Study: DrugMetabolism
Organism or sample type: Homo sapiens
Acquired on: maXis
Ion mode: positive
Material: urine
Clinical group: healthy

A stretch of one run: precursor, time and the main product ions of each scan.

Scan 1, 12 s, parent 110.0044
110.0029	100
82.0081	73
104.9997	51
86.9873	45
100.0198	35
96.9831	19
101.0212	17
96.0035	15
98.0166	14
104.9839	13
102.1060	12
88.9848	10

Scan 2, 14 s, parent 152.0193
76.0699	100
152.0202	53
90.9741	5
136.0535	5
138.0395	3
124.9855	2
147.0281	2

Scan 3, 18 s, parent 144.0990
144.0988	100
98.0917	13
84.0789	1
126.1238	1
99.0891	1
97.0702	1

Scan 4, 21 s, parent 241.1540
241.1533	100
196.0825	9
168.0853	5
179.0769	4
165.0618	2
222.0976	2
196.0526	2
154.0605	2
120.0072	1
223.9983	1
140.0530	1
224.0502	1
179.0547	1
172.9096	1
213.1600	1
152.0684	1
154.9421	1
172.9408	1
187.1115	1
195.0712	1
126.0685	1
138.0917	1

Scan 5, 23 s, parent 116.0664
116.0665	100
99.0387	39
98.0543	16
100.0436	5
76.0369	3

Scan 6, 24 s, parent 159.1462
159.1467	100
142.1204	20
86.0905	11
143.1227	4
144.9773	3
98.0548	2
143.0779	2
116.0659	2
142.0924	2
128.9462	1
138.9992	1
115.0319	1
116.0290	1
130.9428	1
83.0385	1
124.9947	1
98.9742	1
100.0707	1
112.0076	1
103.1193	1
116.0482	1

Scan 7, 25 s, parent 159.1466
159.1465	100
142.1208	22
86.0905	17
125.0003	3
128.9457	3
86.0549	3
103.1177	3
137.0250	2
140.0074	2
143.9770	2
100.9838	2
98.0648	2
98.9807	2
101.0575	2
113.0190	2
90.9406	2
106.9906	1
116.0756	1
115.0028	1
143.1253	1
115.0330	1

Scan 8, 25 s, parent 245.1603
245.1593	100
158.0802	17
132.0991	15
175.1063	15
127.0586	8
144.9869	8
213.8945	8
227.1096	7
139.0207	7
144.0552	7
149.0760	6
203.1622	6
186.0702	6
203.0039	6
214.1106	6
115.0812	5
128.1067	5
157.0932	5
202.9563	5
136.9252	5
215.1213	5
152.1093	4

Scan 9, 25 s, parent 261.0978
114.0616	100
216.0303	12
242.0743	6
136.9275	5
261.0993	4
244.9275	4
137.0760	4
215.1101	4
118.0822	3
245.0110	3
246.9998	3
88.0330	3
162.0745	3
168.0625	3
197.1687	3
233.9167	3
217.0773	3
244.0807	3
136.0724	3
182.0253	3
221.0601	3
201.0397	2

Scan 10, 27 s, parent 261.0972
114.0623	100
202.0652	11
187.1112	11
182.0257	10
179.0977	9
190.0537	8
195.9566	8
246.0408	6
246.0891	6
231.9786	5
145.0488	5

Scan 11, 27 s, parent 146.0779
86.0545	100
146.0786	16
128.0670	11
87.0392	7
104.0657	4
99.0382	3
127.0353	3
119.0102	2
132.0250	2

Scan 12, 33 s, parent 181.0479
181.0459	100
149.0219	33
153.0501	32
158.0093	28
141.9482	27
163.0553	21
100.0705	19
155.0498	18
126.0160	17
173.0359	16
125.0563	15
152.0384	14
98.0316	13
159.9552	13
162.0883	13

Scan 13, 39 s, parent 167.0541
167.0539	100
120.0768	33
121.0805	5
110.0301	4
131.0460	2
149.0571	1

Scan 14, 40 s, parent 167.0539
167.0537	100
120.0767	32
121.0808	4
110.0310	3
149.0566	2
131.0486	2
107.0462	1

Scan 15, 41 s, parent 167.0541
167.0539	100
120.0772	26
121.0801	6
110.0305	3
149.0580	1
131.0444	1

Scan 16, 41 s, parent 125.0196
125.0172	100
79.0082	11
97.0227	10
84.9531	9
98.0253	4

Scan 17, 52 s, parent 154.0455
136.0357	100
154.0470	12
136.0818	8
136.9263	6
137.0372	5
113.9615	5
130.9334	4
95.0077	4

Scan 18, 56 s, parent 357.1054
181.0693	100
355.2835	20
247.0836	20
180.0666	12
163.0701	9
317.1289	9
182.0845	8
339.1039	8
270.9231	7
124.0433	6
223.0780	6
169.0691	5
276.0713	5
292.8861	5
353.8651	5
354.8821	5

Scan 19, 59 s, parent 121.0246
121.0252	100
120.0392	16
120.9952	2

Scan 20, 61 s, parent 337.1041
337.1075	100
248.9741	15
295.0514	11
290.0018	11
230.9601	10
236.9931	7
296.9634	7
322.0173	7
188.0552	6
214.9616	6
264.1041	6
282.0061	6
142.9175	5
248.8802	5
271.9834	5
335.0057	5

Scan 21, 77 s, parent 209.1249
209.1223	100
207.1063	14
183.9905	9
174.9822	7
168.9418	6

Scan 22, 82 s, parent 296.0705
167.0265	100
130.0466	26
296.0735	17
198.0486	14
168.0436	12
173.0552	11
209.0287	9
168.0271	9
272.9987	8
101.0569	8
171.0362	8
207.0490	8
88.0330	8
221.0581	8
237.1199	8
197.0592	7
84.0385	6
152.0508	6
159.0120	6
245.1405	6
169.0168	6

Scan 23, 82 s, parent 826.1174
622.0318	100
188.0693	39
205.0954	26
623.0252	14
284.8881	7
423.8535	7
649.1193	6
632.0939	5
678.9245	5
580.0239	5
605.6859	5
205.0513	5
528.8665	5
540.0077	5
395.9785	5
530.7887	5
644.0117	5
581.6898	4
518.8075	4
590.6559	4
206.0927	4
351.9520	4

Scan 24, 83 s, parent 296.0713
167.0243	100
130.0460	31
88.0359	20
197.0647	17
296.0715	14
233.0379	6
271.0594	6
172.9397	5
225.0410	5
168.0305	5

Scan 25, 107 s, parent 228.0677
228.0678	100
150.0483	14
178.9804	7
196.0407	7
151.0357	7
204.0212	7
174.9704	6
181.0786	6
186.9568	6
145.9351	6
168.0606	5
197.0158	5
173.9739	5

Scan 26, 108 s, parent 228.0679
228.0677	100
150.0515	12
198.0751	8
163.0641	5
163.9339	5
152.0406	5
199.8217	4
181.0738	4
86.0891	4
186.9570	3
130.9664	3
180.0350	3
181.1207	3
206.9634	2
209.9807	2
168.0587	2
174.0003	2
152.0088	2
203.0277	2
176.0571	2

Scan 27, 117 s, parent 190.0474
190.0486	100
162.0503	19
76.0114	7
183.9855	7
132.9694	7
172.0442	5
127.0344	5

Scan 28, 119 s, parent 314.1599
149.0571	100
314.1583	70
86.0937	13
150.0587	12
191.0903	10
105.0278	9
209.0776	8
153.0515	8
272.9403	7
281.1134	7
85.0265	7
284.1337	7
232.9781	7
255.0788	6
219.0007	5
242.0311	5

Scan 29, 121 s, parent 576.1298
415.0815	100
397.0684	55
236.0219	17
254.0287	17
327.0984	15
218.0102	15
192.0302	13
416.0876	13
174.0213	12
180.0575	12
272.0388	9
221.0775	9
398.0769	7
353.0750	6
371.0902	6
358.1032	5
345.0977	5
318.0233	5
393.0417	5
383.0793	4
354.1102	4
400.1395	4

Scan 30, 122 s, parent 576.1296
415.0817	100
397.0723	37
416.0842	23
327.1095	14
254.0331	12
236.0196	12
398.0775	10
174.0198	8
210.0430	7
218.0155	6
419.0460	6
162.0010	5
180.0570	5
180.0801	5
493.3623	5
202.0498	5
371.0993	4
417.0795	4
345.1214	4
193.0342	4
444.5435	4
272.0572	4

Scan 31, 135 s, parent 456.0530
456.0554	100
376.0998	72
453.2151	33
454.2272	18
165.0623	13
166.0672	10
377.1066	9
196.0240	9
378.4048	9
292.0905	8
343.1083	8
366.0358	8
296.9664	7
124.0163	7
184.0382	7
376.1453	7
436.0393	7
181.0108	6
181.0703	6
394.0587	6
275.1726	6
376.0458	6

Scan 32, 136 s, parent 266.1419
207.0670	100
130.0473	66
163.0039	45
248.0874	38
85.0229	26
208.0726	24
202.0095	23
144.0870	21
217.0399	19
157.0716	18
107.0324	17
144.9901	17
86.0272	15
136.0756	15
229.0459	15
151.0924	14
177.0182	14
191.9908	14
209.0812	14
228.0965	13
123.0454	12
207.0064	12

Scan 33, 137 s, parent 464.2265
464.2264	100
288.1976	54
271.0956	12
396.1972	10
247.0368	10
265.1140	9
211.0219	8
317.0682	8
313.1415	8
363.0875	7
253.1466	7
275.0670	7
336.8849	7
117.0690	7
287.1382	6
347.9462	6
221.0439	6
257.1048	6
288.1547	6
321.9613	6
346.0554	6
362.0522	6

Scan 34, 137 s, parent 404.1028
404.0981	100
228.0666	37
211.0963	20
386.0878	16
365.0432	11
198.0762	11
177.0928	10
228.1266	8
103.0297	8
305.0067	8
155.0805	8
202.0633	8
184.0180	7
353.1875	7
175.0680	7
209.1242	7
225.1050	7
347.0345	7
399.0499	6
121.0732	6
153.1238	6
213.0927	6

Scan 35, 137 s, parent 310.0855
181.0407	100
130.0461	27
310.0846	19
182.0435	11
88.0342	4
183.0358	4
131.0499	2
244.9730	2

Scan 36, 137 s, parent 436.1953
436.1970	100
434.2186	16
260.1627	10
258.1875	8
201.1293	8
107.0408	6
265.1238	3
236.0378	3
243.1628	3
259.1858	3
299.0881	3
207.0946	2
209.1132	2
228.1390	2
301.1210	2
232.9817	2
377.0747	2
393.9762	2
306.8239	2
199.1082	2
229.1040	2
411.0560	2

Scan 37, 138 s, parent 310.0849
181.0406	100
130.0459	24
310.0844	17
182.0432	13
183.0354	3
166.0184	2
148.0625	2
131.0505	2

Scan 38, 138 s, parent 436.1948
436.1954	100
434.2170	35
260.1676	28
199.1046	7
201.1239	6
261.0695	6
425.0088	6
261.1666	6
258.1775	5
232.9829	4
261.1227	4
338.1309	4
164.9119	4
254.0378	4
329.0162	4
379.1212	4
202.1294	4
354.0838	4
377.8734	4
133.0648	4
233.9973	4
283.0186	3

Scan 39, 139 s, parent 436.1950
436.1964	100
260.1591	16
434.2155	15
356.3855	8
201.1105	5
333.0764	5
375.1400	4
215.1431	4
241.0806	4
254.0442	4
261.1221	4
267.0885	4
386.9324	4
159.0470	4
201.1334	4
205.0852	4
235.1425	4
267.0624	4
400.4720	4
250.1067	4
357.3406	4
314.8781	3

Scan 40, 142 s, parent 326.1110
326.1145	100
309.0956	12
213.1549	11
182.0582	10
300.8278	9
280.0092	9
131.0401	8
302.9907	8
103.0507	8
149.0551	8
272.0428	8
227.1046	8
152.0631	8
86.0931	7
151.0437	7
238.8824	7
124.0332	7
212.9136	7
199.0598	6
211.1109	6
97.0348	6
123.0484	6

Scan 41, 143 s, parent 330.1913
198.0560	100
151.0961	74
330.1909	52
136.0748	24
168.0977	15
180.0455	12
253.1044	9
149.0567	9
181.0508	9
199.0554	9
85.0228	8
154.0840	7
135.0499	6
314.0932	5
133.0979	5
168.0298	4
167.0949	4
152.0940	4
169.0812	4
150.0730	4
83.0142	4
170.0940	4

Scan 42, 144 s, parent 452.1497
452.1536	100
300.1656	70
285.1423	46
331.1330	35
152.0861	21
165.0944	19
287.1218	15
301.1550	11
394.0353	11
245.1090	10
279.0694	10
286.1460	10
395.0532	10
243.0992	9
342.0563	9
305.9159	9
398.1447	9
429.0208	9
252.1123	8
363.0004	8
379.8844	8
315.0399	8

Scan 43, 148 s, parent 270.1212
156.0076	100
270.1223	18
157.0111	15
107.0446	13
108.0369	8
238.0458	7
181.1216	6
169.0150	6
245.9651	5
203.0599	5
249.1563	4
199.0040	4
145.0606	4
158.0043	4
209.0643	3
251.1393	3

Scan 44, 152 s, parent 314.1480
149.0572	100
314.1481	20
157.1381	9
182.0499	8
156.1379	7
215.0854	6
254.0658	6
196.9400	6
257.0961	6
272.0019	6
281.0980	6
149.0283	5
291.0719	5
184.0132	5
253.1221	5
261.8908	5
255.1198	4
165.0890	4
209.1497	4
270.0467	4
160.0237	4
214.0470	4

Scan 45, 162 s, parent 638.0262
638.0254	100
313.1519	26
232.0938	23
331.1613	19
543.3174	16
632.0281	12
145.0587	12
571.8136	11
632.3550	11
214.0809	11
486.3046	9
544.3419	9
204.0977	8
159.1094	8
628.8361	7
633.0302	7
187.1025	7
285.1639	6
443.2654	6
515.7601	6
597.6978	6
613.3789	6

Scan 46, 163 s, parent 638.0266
638.0275	100
232.0946	28
313.1556	26
543.3209	21
303.1764	17
613.3715	17
633.3398	16
331.1652	15
498.8285	14
214.0776	13
150.1363	12
628.8284	12
632.3563	12
549.0721	11
141.0639	11
86.0888	10
259.1389	10
311.1325	10
570.8915	10
572.3781	10
300.1935	10
536.4519	10

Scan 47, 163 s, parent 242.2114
242.2098	100
224.2025	6
186.0094	5
215.0731	4
129.0354	4
221.0314	3
147.1087	3
181.0591	3
220.0854	3
123.0770	3
172.9863	3
197.1266	2
213.9571	2

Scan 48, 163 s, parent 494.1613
494.1630	100
300.1649	90
285.1410	41
301.1660	12
152.0835	12
286.1449	9
299.1624	9
149.0787	9
331.1324	7
165.0936	6
273.1602	6
453.8425	5
214.0952	5
281.2248	5
319.1125	5
457.1349	5
287.1494	5
263.2307	5
396.9156	5
227.1185	4
259.1614	4
273.0146	4

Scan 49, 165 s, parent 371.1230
371.1225	100
221.0321	73
190.0821	69
220.0386	35
353.1072	23
188.0683	20
369.1857	15
204.0216	12
222.0346	10
151.1085	7
298.0922	6
205.0449	6
293.0729	5
302.2002	5
354.1167	5
130.0635	5
133.0786	5
348.0628	5
139.0327	4
223.0240	4
348.1506	4
155.0828	4

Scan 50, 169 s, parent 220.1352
203.1084	100
125.0935	39
204.1102	12
147.0799	8
180.0651	7
220.1342	7
159.0853	6
175.0511	6
186.9457	5
201.1657	5
127.0373	5
143.1030	5
174.0759	5
162.9982	5
196.9384	4
177.0255	4

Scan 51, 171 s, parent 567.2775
391.2442	100
567.2783	81
392.2531	15
371.2173	8
405.9200	6
456.1325	6
463.1386	6
501.1678	6
469.9859	6
530.7277	6
565.0616	6
503.1674	5
255.2160	5
292.2845	5
332.1825	5
393.2414	5
506.1155	5
506.2849	5
507.2299	5
134.0946	5
364.8371	5
392.1981	5

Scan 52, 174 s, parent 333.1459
333.1455	100
182.0611	49
331.1289	21
149.0560	15
150.0870	15
152.0876	13
300.1673	11
120.0757	9
151.0932	6
166.0334	4
183.0616	4
331.2302	4
253.1963	3
283.1269	3
93.0663	3
291.1178	3
150.0569	3
299.1571	2
169.0982	2
313.2139	2
255.9391	2
277.1267	2

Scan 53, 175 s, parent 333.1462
333.1473	100
331.1300	50
182.0636	24
149.0581	16
300.1638	10
331.2274	9
152.0848	8
150.0870	6
313.2143	6
331.1673	4
187.1080	4
168.1019	4
183.0670	4
295.2053	4
120.0767	4
272.2115	4
271.2125	3
232.9937	3
259.1320	3
291.3404	3
186.1315	2
161.1313	2

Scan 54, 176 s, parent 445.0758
182.0609	100
365.1202	23
285.1429	12
151.0933	11
300.1690	10
366.1202	10
183.0656	6
286.1730	5
147.1138	5
235.1674	4
271.0742	3
193.1452	3
122.0906	3
144.9305	3
164.9133	3
166.0217	3
278.1901	3
167.0816	3
282.1576	3
184.0558	2
283.0903	2
135.1118	2

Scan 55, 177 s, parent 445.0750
182.0607	100
365.1167	70
183.0648	13
151.0925	12
300.1712	10
331.1293	8
285.1475	7
367.1014	6
255.1309	6
385.1942	6
284.1548	5
211.1246	4
181.1279	4
253.1766	4
347.2503	4
121.0901	3
166.0488	3
267.1595	3
298.2477	3
366.1145	3
369.1118	3
385.3556	3

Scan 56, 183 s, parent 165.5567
148.0732	100
157.0416	60
100.0573	33
84.9540	26
125.0587	23
121.0324	22
145.0401	21
162.0134	21
129.0531	18
149.0549	18
138.0664	18
139.0758	17
126.0591	14

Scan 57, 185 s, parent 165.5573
84.9558	100
88.0151	54
102.9696	50
140.0628	36

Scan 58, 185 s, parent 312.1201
312.1199	100
310.2013	94
85.0233	24
251.1226	8
149.0564	6
149.0925	6
107.0814	4
121.0984	4
253.1426	3
277.1477	3
122.1008	3
229.0640	3
259.8630	3
192.0420	2
79.0486	2
97.0465	2
228.0565	2
253.0737	2
157.0317	2
217.0848	2
256.0751	2
78.0479	2

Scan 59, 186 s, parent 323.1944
323.1959	100
213.1272	14
287.2174	8
229.1449	7
214.1278	5
197.0609	5
95.0340	5
227.1513	5
281.0941	5
141.0167	4
199.1135	4
253.1520	4
195.9785	4
281.0571	4
239.1618	4
277.0655	4
169.0538	4
198.1203	4
135.0056	3
147.0761	3
261.1766	3
171.0735	3

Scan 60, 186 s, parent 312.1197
310.2017	100
312.1203	69
85.0233	22
251.1268	21
149.0553	9
252.1309	7
149.0916	6
121.0975	5
277.1473	3
81.0652	3
213.1063	2
86.0272	2
181.1171	2
